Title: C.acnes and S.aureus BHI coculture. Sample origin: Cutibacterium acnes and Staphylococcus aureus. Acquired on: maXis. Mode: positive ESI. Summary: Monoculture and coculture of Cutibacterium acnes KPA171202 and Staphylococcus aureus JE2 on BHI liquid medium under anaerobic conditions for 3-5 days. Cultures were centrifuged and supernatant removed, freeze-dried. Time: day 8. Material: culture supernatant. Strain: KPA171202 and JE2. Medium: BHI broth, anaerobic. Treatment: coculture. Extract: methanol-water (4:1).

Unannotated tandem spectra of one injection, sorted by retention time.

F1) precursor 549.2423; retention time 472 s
Minor, 5-20%: 183.1485, 216.0995, 230.1541, 244.0939, 245.1001, 501.2020. Major, 20-50%: 241.0779, 355.1258, 369.1447. Dominant, >50%: 229.1552.

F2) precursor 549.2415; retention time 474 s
Minor, 5-20%: 183.1458, 195.0744, 241.0797, 258.1030, 355.1239, 372.1507, 373.1360. Major, 20-50%: 244.0904, 369.1439. Dominant, >50%: 229.1530.

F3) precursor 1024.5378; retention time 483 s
Major, 20-50%: 245.1148, 295.1648, 355.1626, 511.2929, 540.2921, 583.3239, 652.3698, 780.4266. Dominant, >50%: 392.2195, 539.2878.

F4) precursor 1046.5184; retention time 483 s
Trace, <5%: 650.4153. Minor, 5-20%: 222.0819, 244.1352, 245.1140, 295.1622, 423.2015, 467.1747, 517.1494, 1044.4576. Dominant, >50%: 1046.5184.

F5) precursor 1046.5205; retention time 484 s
Trace, <5%: 529.2219, 827.4152, 849.3954, 960.9261, 965.4252. Minor, 5-20%: 230.1090, 245.1130, 540.1743, 583.3404. Dominant, >50%: 1046.5176.

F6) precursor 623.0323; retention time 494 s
Minor, 5-20%: 331.9541, 413.9759, 415.9713, 455.9874. Major, 20-50%: 393.9695, 475.9935, 477.9892, 558.0175. Dominant, >50%: 540.0063, 623.0325.

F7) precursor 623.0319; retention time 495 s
Minor, 5-20%: 331.9550, 413.9764, 415.9730. Major, 20-50%: 393.9702, 455.9869, 475.9943, 477.9898, 558.0170. Dominant, >50%: 540.0059, 623.0322.

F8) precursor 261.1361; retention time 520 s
Minor, 5-20%: 102.0466, 103.0543, 104.0510, 115.0546, 144.0798, 167.0717, 183.0921, 245.1126, 246.1131. Dominant, >50%: 261.1384.

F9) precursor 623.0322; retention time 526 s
Minor, 5-20%: 413.9769, 415.9724, 541.0101. Major, 20-50%: 393.9707, 455.9881, 475.9930, 477.9887, 558.0167. Dominant, >50%: 540.0057, 623.0322.

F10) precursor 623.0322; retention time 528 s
Minor, 5-20%: 331.9521, 413.9781, 415.9720, 455.9870. Major, 20-50%: 393.9704, 475.9950, 477.9897, 558.0170. Dominant, >50%: 540.0067, 623.0320.

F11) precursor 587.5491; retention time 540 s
Minor, 5-20%: 146.9105, 169.0680, 214.1021, 245.9360, 301.1572, 413.9748, 475.9945, 559.0129. Major, 20-50%: 558.0190. Dominant, >50%: 587.5502.

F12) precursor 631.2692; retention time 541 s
Minor, 5-20%: 130.0465, 174.9747, 184.0762, 188.0694, 210.1304, 230.0970, 231.1004, 241.0856, 244.1319. Dominant, >50%: 229.0958.
